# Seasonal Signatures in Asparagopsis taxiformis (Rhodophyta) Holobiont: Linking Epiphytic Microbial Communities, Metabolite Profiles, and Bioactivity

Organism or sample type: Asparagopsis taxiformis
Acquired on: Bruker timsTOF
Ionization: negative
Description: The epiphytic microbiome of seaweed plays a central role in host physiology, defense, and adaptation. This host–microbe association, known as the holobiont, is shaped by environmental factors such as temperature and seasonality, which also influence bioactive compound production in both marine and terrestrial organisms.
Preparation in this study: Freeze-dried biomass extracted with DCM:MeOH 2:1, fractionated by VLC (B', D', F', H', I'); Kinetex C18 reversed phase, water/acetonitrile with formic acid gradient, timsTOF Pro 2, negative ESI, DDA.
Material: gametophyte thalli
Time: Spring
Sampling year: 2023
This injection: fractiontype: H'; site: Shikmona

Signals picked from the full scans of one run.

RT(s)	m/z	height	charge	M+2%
418	633.2184	2.4e3	-	-
419	318.2185	1.8e3	-	-
419	184.8637	1.6e3	-	-
420	545.2966	3.1e3	-	-
421	515.7830	1.6e3	-	-
423	337.9837	3.3e3	-	-
423	569.0295	3.0e3	-	-
423	338.9817	2.9e3	-	-
423	635.2260	1.4e3	-	-
424	839.1356	1.3e3	-	-
425	483.2719	3.8e3	-	-
425	577.2668	3.3e3	-	-
425	599.2484	2.0e3	-	-
425	703.1974	1.8e3	-	-
427	274.1814	2.5e3	-	-
428	828.3971	2.6e3	-	-
430	563.3072	3.7e3	-	-
430	140.9780	1.4e3	-	-
430	443.1414	1.2e3	-	-
431	623.0000	2.3e3	-	-
431	624.9979	2.1e3	-	-
431	239.2018	1.7e3	-	-
432	605.3543	3.4e3	-	-
432	235.1335	1.9e3	-	-
432	180.8271	1.3e3	-	-
434	689.3752	1.6e3	-	-
435	287.2229	2.9e3	-	-
435	319.2302	2.1e3	-	-
436	343.1915	3.5e3	-	-
436	563.0551	3.2e3	-	-
436	565.0511	2.6e3	-	-
436	571.3091	1.7e3	-	-
437	547.3125	3.1e3	-	-
437	569.3088	2.0e3	-	-
438	662.9520	2.4e3	-	-
438	599.3104	2.2e3	-	-
438	559.0860	1.7e3	-	-
440	383.2434	2.4e3	-	-
440	561.0831	2.4e3	-	-
441	506.1167	2.2e3	-	-
441	469.2815	1.4e3	-	-
442	843.0864	2.2e3	-	-
442	635.2426	1.4e3	-	-
443	433.2809	2.5e3	-	-
443	353.2328	2.3e3	-	-
444	493.3017	3.2e3	-	-
446	509.1123	2.8e3	-	-
446	381.2462	1.5e3	-	-
448	509.2952	3.3e3	-	-
448	683.2287	2.6e3	-	-
449	661.2451	3.8e3	1	-
450	457.7406	3.8e3	-	-
450	301.2172	3.5e3	-	-
450	547.0663	3.0e3	-	-
450	253.0928	2.0e3	-	-
452	559.2882	4.0e3	-	-
452	253.2172	2.4e3	-	-
452	513.3063	2.0e3	-	-
452	573.2822	1.7e3	-	-
452	519.1276	1.7e3	-	-
453	583.3131	2.6e3	-	-
453	134.8945	1.7e3	-	-
453	573.3276	1.7e3	-	-
455	555.0912	3.2e3	-	-
455	559.0854	1.8e3	-	-
456	707.2493	3.2e3	-	-
456	221.1547	1.3e3	-	-
457	275.2015	2.3e3	-	-
458	511.2890	3.1e3	-	-
458	313.2383	1.9e3	-	-
458	525.2831	1.6e3	-	-
460	393.2644	3.3e3	-	-
461	867.1288	1.6e3	-	-
463	639.0709	2.0e3	-	-
463	807.1098	1.5e3	-	-
463	643.2514	1.2e3	-	-
464	543.8131	1.5e3	-	-
465	658.9742	3.8e3	-	-
465	660.9724	3.7e3	-	-
465	368.3168	2.8e3	-	-
465	499.3096	2.3e3	-	-
466	477.3071	3.5e3	-	-
466	469.2847	2.8e3	-	-
467	537.3268	3.1e3	-	-
467	357.2544	3.0e3	-	-
467	289.0092	2.7e3	-	-
467	665.3553	2.1e3	-	-
467	241.2169	1.6e3	-	-
469	631.2526	1.7e3	-	-
469	629.2538	1.4e3	-	-
470	699.1796	4.0e3	-	-
470	263.1658	2.9e3	-	-
470	471.7561	2.1e3	-	-
470	184.8635	2.0e3	-	-
471	575.3439	3.9e3	-	-
471	761.2005	1.6e3	-	-
473	391.2488	2.8e3	-	-
473	433.2597	2.1e3	-	-
473	700.9263	2.1e3	-	-
475	419.2798	3.4e3	-	-
477	547.0857	3.9e3	-	-
477	589.1150	3.7e3	-	-
480	459.3149	3.7e3	-	-
480	549.2806	2.4e3	-	-
480	367.1626	2.0e3	-	-
482	640.9475	1.9e3	-	-
482	383.1747	1.7e3	-	-
482	595.3072	1.6e3	-	-
484	541.3379	3.0e3	-	-
484	601.3594	2.6e3	-	-
484	353.2332	2.4e3	-	-
484	485.7723	2.3e3	-	-
484	638.9500	1.8e3	-	-
485	461.3121	3.8e3	-	-
485	393.2645	3.6e3	-	-
487	554.3183	3.8e3	-	-
487	250.1448	3.7e3	-	-
487	235.0826	3.5e3	-	-
487	127.0014	3.3e3	-	-
487	559.3097	2.7e3	-	-
487	736.9715	2.5e3	-	-
487	553.2972	1.7e3	-	-
490	595.0625	2.5e3	-	-
491	593.0651	2.9e3	-	-
493	165.0412	3.9e3	-	-
494	493.2995	3.5e3	-	-
494	675.2609	2.5e3	-	-
495	555.3141	2.3e3	-	-
497	645.2506	2.5e3	-	-
497	443.1416	2.4e3	-	-
497	511.3271	2.3e3	-	-
497	311.2594	2.2e3	-	-
497	364.2857	1.6e3	-	-
500	583.5129	2.7e3	-	-
502	377.2729	3.5e3	-	-
502	481.2999	3.3e3	-	-
502	571.8453	1.7e3	-	-
503	535.1723	3.2e3	-	-
503	499.7876	2.0e3	-	-
504	172.9106	2.5e3	-	-
504	526.3298	1.9e3	-	-
505	603.3750	3.8e3	-	-
507	543.3517	3.7e3	-	-
507	635.2812	3.7e3	-	-
508	571.5123	3.5e3	-	-
508	547.4216	1.9e3	-	-
509	345.2831	1.6e3	-	-
511	507.3152	3.1e3	-	-
514	343.2677	2.4e3	-	-
514	341.3067	1.6e3	-	-
516	565.3229	3.6e3	-	-
516	489.3619	3.4e3	-	-
516	271.2284	2.2e3	-	-
516	585.8611	1.8e3	-	-
517	535.3491	4.1e3	-	-
517	509.3296	2.8e3	-	-
517	591.3388	2.4e3	-	-
517	861.3856	2.0e3	-	-
517	859.3871	1.7e3	-	-
519	631.5132	3.0e3	-	-
519	567.4265	2.9e3	-	-
519	329.2490	2.4e3	-	-
519	637.3435	2.1e3	-	-
521	513.8036	2.1e3	-	-
523	230.8314	1.1e3	-	-
524	683.4375	3.9e3	-	-
524	545.3327	3.3e3	-	-
524	365.2184	2.0e3	-	-
524	221.1549	1.5e3	-	-
524	555.8508	1.3e3	-	-
526	665.3766	3.1e3	-	-
526	522.3838	3.0e3	-	-
526	270.2523	1.9e3	-	-
528	341.2701	3.6e3	-	-
528	555.3313	2.4e3	-	-
528	534.3809	2.0e3	-	-
529	403.2886	2.2e3	-	-
529	423.0274	1.3e3	-	-
531	350.3066	3.9e3	-	-
531	451.3241	2.1e3	-	-
531	414.3220	2.0e3	-	-
533	691.2866	3.8e3	-	-
533	467.2323	3.5e3	-	-
534	599.8765	1.8e3	-	-
536	658.2770	4.0e3	1	-
536	896.5418	3.7e3	-	-
536	937.4171	3.6e3	1	-
536	672.2927	3.6e3	1	-
536	621.4036	3.5e3	-	-
536	377.3021	3.4e3	-	-
536	935.4168	3.2e3	1	-
536	697.4099	2.2e3	-	-
536	439.1714	2.2e3	-	-
536	495.3189	1.9e3	-	-
538	663.5046	4.1e3	-	-
538	345.0723	3.8e3	-	-
538	527.8183	2.8e3	-	-
538	425.1853	1.8e3	-	-
538	943.3743	1.6e3	-	-
538	569.8663	1.3e3	-	-
